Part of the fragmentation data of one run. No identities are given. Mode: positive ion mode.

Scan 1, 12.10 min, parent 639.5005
99.108:55 144.136:61 146.158:61 183.160:50 254.177:59 313.360:50 339.160:54 511.431:53 569.514:68 569.551:81 572.618:52 575.631:73 636.637:78 637.636:100

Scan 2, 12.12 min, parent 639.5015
141.089:34 197.215:34 227.055:46 348.837:34 385.422:32 387.460:39 554.126:35 569.654:72 571.901:34 573.578:39 636.784:63 637.659:34 637.712:39 637.787:100

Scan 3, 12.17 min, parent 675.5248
235.188:18 433.394:17 434.391:13 519.517:13 548.538:16 559.569:12 573.544:54 574.553:35 586.600:14 587.569:15 609.603:13 627.613:16 672.660:15 673.659:100

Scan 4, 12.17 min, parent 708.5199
439.307:32 495.380:100 496.384:23 497.392:26 551.458:69 552.459:21 607.532:35 608.541:10 663.611:67 663.683:8 664.614:15 665.621:10 705.629:8 706.694:7

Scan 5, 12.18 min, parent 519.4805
204.163:32 233.224:24 237.196:25 296.008:24 313.348:26 408.433:30 432.385:24 441.413:24 455.388:30 462.201:27 479.528:42 517.484:38 517.546:100 517.652:24

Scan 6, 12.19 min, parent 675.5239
235.128:7 339.284:7 433.293:7 434.296:6 495.269:8 551.325:8 573.411:24 574.415:9 575.421:8 627.463:7 663.448:9 672.487:8 673.500:28 675.517:100

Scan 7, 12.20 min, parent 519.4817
158.954:4 179.170:5 203.110:4 216.925:4 292.193:5 368.021:4 386.174:5 427.376:4 477.992:5 504.803:5 517.375:7 517.457:11 517.531:6 519.476:100

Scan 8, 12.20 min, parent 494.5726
212.808:24 223.244:26 226.952:100 239.242:36 270.316:26 271.315:38 307.128:23 335.759:23 362.927:35 430.922:25 451.351:24 453.790:24 491.393:28 492.408:30

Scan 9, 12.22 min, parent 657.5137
488.502:8 489.476:7 490.505:6 492.506:5 527.530:6 533.507:8 547.518:6 570.585:6 591.681:6 610.599:7 653.671:13 654.648:11 654.725:6 655.656:100

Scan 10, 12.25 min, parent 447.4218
244.064:100 281.287:37 329.379:54 377.156:45 433.182:39 443.293:33 445.494:41 445.530:40

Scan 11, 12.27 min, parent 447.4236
159.047:94 219.015:92 235.239:74 244.065:79 245.214:79 282.930:100 341.964:74 402.467:96 411.153:77 445.442:77 445.678:81

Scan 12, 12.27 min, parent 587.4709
101.042:35 139.108:35 159.059:41 209.158:35 235.205:35 266.304:34 319.387:35 332.887:34 455.435:39 522.725:32 540.720:39 571.797:35 585.156:40 585.746:100

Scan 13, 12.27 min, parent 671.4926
345.375:42 541.716:31 545.659:47 547.666:35 573.692:91 587.720:81 603.767:33 629.683:57 630.691:45 652.827:47 655.823:54 657.820:34 669.793:61 669.840:100

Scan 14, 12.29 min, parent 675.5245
263.290:47 307.340:25 308.345:17 545.651:28 546.688:29 547.684:19 561.689:29 573.694:29 587.714:26 627.765:17 655.816:21 657.840:29 672.828:18 673.831:100

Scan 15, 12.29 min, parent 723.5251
211.160:7 465.441:6 516.627:8 517.623:8 557.654:11 597.717:15 598.720:6 638.780:10 657.828:8 685.772:100 686.774:41 687.775:10 705.849:8 721.830:7

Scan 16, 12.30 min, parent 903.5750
227.065:100 277.276:27 431.139:27 533.642:26 575.552:26 593.564:44 594.576:30 635.191:33 771.242:34 844.971:25 855.014:36 899.972:32 901.062:27 901.984:41

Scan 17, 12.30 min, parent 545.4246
163.190:40 196.197:38 222.251:38 273.276:36 305.284:27 316.247:35 389.400:39 474.856:50 479.653:38 487.670:39 507.605:41 542.707:55 543.658:100 543.693:75

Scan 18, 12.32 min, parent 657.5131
63.903:12 141.088:12 337.398:13 342.379:16 343.391:24 373.404:11 528.633:14 529.653:13 558.720:11 568.689:12 569.693:16 575.546:16 654.793:12 655.806:100

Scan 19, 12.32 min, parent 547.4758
221.224:27 279.331:33 280.273:28 305.294:56 312.817:27 391.410:38 393.415:27 402.003:29 411.317:28 433.513:29 455.264:26 487.671:28 544.808:33 545.682:100

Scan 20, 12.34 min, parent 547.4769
122.122:14 227.066:13 244.050:11 267.266:13 295.305:11 303.909:12 305.287:16 389.395:11 391.410:21 398.171:12 506.606:12 545.392:16 545.570:12 545.675:100

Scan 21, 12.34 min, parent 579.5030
173.044:18 299.345:21 323.392:22 447.097:18 505.660:100 506.672:34 507.674:17 508.692:19 520.220:18 521.670:19 561.740:35 576.744:23 577.696:28 577.746:88

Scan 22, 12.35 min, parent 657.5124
343.388:12 399.439:10 491.600:9 519.732:10 529.639:13 530.675:12 569.683:29 570.695:12 613.773:21 637.771:10 639.804:11 640.807:9 654.785:16 655.800:100

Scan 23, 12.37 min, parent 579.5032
263.290:23 295.362:24 443.475:22 492.789:25 493.665:22 505.662:100 506.670:35 507.660:24 536.548:20 561.762:24 562.768:32 575.756:42 576.752:56 577.751:87

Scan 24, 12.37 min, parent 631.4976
141.086:8 159.039:7 227.055:13 317.357:12 363.101:13 375.435:7 378.449:7 431.123:12 503.613:6 531.652:9 613.765:6 615.775:9 629.678:7 629.771:100

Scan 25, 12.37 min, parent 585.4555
105.116:51 227.058:58 237.215:52 272.212:56 348.286:53 379.008:53 419.434:64 419.471:53 443.521:86 487.793:60 521.741:56 583.656:71 583.756:100 583.802:84

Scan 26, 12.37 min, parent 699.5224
159.037:26 211.160:21 227.059:56 431.117:54 491.551:17 531.620:24 611.716:100 612.719:31 613.730:27 633.804:24 681.828:23 682.837:20 695.840:17 697.826:54

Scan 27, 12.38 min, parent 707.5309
211.161:35 255.254:33 266.248:31 315.000:30 421.479:30 445.426:34 501.579:35 501.613:57 520.628:38 543.611:36 601.746:39 703.826:46 704.860:43 705.839:100

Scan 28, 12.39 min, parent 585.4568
279.331:100 307.368:62 419.442:60

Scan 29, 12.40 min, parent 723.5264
211.156:30 475.566:20 477.573:19 516.615:22 517.593:100 518.600:41 557.645:52 585.729:55 586.728:41 597.697:40 685.761:52 686.763:19 721.846:26 721.902:18

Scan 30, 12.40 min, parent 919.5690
510.511:35 535.490:49 536.497:39 537.502:39 538.518:100 591.542:25 594.525:38 595.537:71 624.592:53 653.615:24 873.969:45 874.962:35 917.987:75 918.061:26

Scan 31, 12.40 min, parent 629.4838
91.099:32 116.016:32 159.037:38 289.291:37 317.361:81 321.391:47 373.415:37 545.676:100 546.676:32 611.798:33 615.786:39 616.787:34 627.770:41 627.817:32

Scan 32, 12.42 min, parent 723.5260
383.402:27 516.621:29 517.599:100 518.606:41 557.647:91 558.646:32 585.732:57 587.737:28 597.695:35 599.706:22 637.751:37 685.760:56 686.768:34 721.863:24

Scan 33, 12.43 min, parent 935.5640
515.456:32 518.476:30 547.496:63 575.510:77 576.515:32 593.527:32 607.546:100 608.552:40 659.626:31 661.581:48 662.570:39 693.622:42 851.965:31 933.993:32

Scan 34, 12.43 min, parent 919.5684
227.058:50 533.476:89 536.500:68 537.495:47 538.511:100 593.525:84 594.535:47 595.540:54 623.581:47 679.599:70 873.952:46 888.969:46 917.981:59 918.047:54

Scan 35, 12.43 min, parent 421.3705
149.098:100 153.161:55 159.049:52 181.205:55 189.184:55 217.030:51 227.062:53 277.306:52 305.297:49 419.433:72 419.489:59

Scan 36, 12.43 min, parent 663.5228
421.492:77 436.523:34 491.599:40 495.503:43 519.622:46 533.629:53 535.634:42 561.678:54 562.686:47 575.556:34 614.787:37 660.772:87 660.792:79 661.789:100

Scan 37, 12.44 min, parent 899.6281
279.328:69 321.328:97 491.467:44 547.542:100 575.543:49 601.608:32 613.702:46 661.623:53 672.757:32 726.846:37 756.866:39 757.867:31 801.923:36 815.958:39

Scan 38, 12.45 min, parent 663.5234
153.130:64 211.160:56 281.268:52 495.511:47 547.656:91 561.679:49 613.773:46 614.184:41 614.778:41 645.816:47 660.796:100 660.841:72 661.620:55 661.806:94

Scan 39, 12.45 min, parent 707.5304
102.068:51 139.104:49 159.043:46 211.158:47 218.235:45 227.060:45 345.296:46 361.444:46 575.697:50 621.746:46 693.849:49 703.853:100 705.802:53 705.852:67

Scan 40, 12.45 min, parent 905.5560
227.062:100 491.690:37 575.541:61 576.555:30 577.547:35 591.549:78 593.526:30 635.178:32 661.627:31 771.224:37 844.037:33 845.927:56 902.061:43 904.001:86

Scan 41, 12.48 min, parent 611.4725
163.186:52 315.340:46 337.087:44 353.411:49 359.399:77 363.111:52 384.092:50 435.085:55 569.653:88 570.671:55 592.802:47 608.792:46 609.704:59 609.754:100

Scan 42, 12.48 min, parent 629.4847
227.065:39 317.371:30 319.379:74 375.440:47 376.441:35 431.130:27 531.662:27 541.671:27 545.687:100 546.687:33 611.804:26 615.804:64 625.802:32 627.791:28

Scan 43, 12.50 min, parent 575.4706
61.022:16 209.255:28 247.240:16 263.293:17 291.335:16 417.500:16 463.524:27 493.660:27 505.667:100 506.665:22 513.696:16 561.760:26 573.729:73 573.766:70

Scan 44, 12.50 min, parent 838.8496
159.041:27 227.061:100 229.071:20 280.325:14 363.099:24 431.121:16 548.661:13 567.164:19 635.176:27 699.833:15 703.204:60 777.337:18 835.988:32 836.994:22

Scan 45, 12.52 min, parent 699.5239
226.956:20 362.931:13 430.919:40 498.906:12 529.391:10 530.401:29 531.401:15 547.405:9 611.436:31 612.440:12 633.510:10 681.515:18 682.527:9 699.523:100

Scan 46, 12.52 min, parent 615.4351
226.950:10 256.234:8 337.273:26 338.273:15 359.184:12 359.223:15 480.788:8 545.512:8 611.932:8 612.476:37 613.281:9 613.486:31 613.513:26 615.435:100

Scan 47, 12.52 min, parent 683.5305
362.926:15 394.308:16 476.392:20 514.392:16 515.359:16 555.441:17 556.445:16 597.480:20 611.470:18 612.476:16 667.546:19 680.506:21 681.511:75 683.530:100

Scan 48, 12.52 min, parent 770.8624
158.965:51 226.956:100 362.931:28 364.195:13 430.919:49 498.849:13 498.912:56 499.914:15 566.893:25 633.516:25 634.875:23 701.529:16 702.873:17 721.503:17

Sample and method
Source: Cyanobacteria
MS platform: maXis
Preparation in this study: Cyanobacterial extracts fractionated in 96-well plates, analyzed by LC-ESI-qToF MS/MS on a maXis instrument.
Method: LC-ESI-qToF MS/MS, maXis
Dataset: Cyanobacteria
Accession: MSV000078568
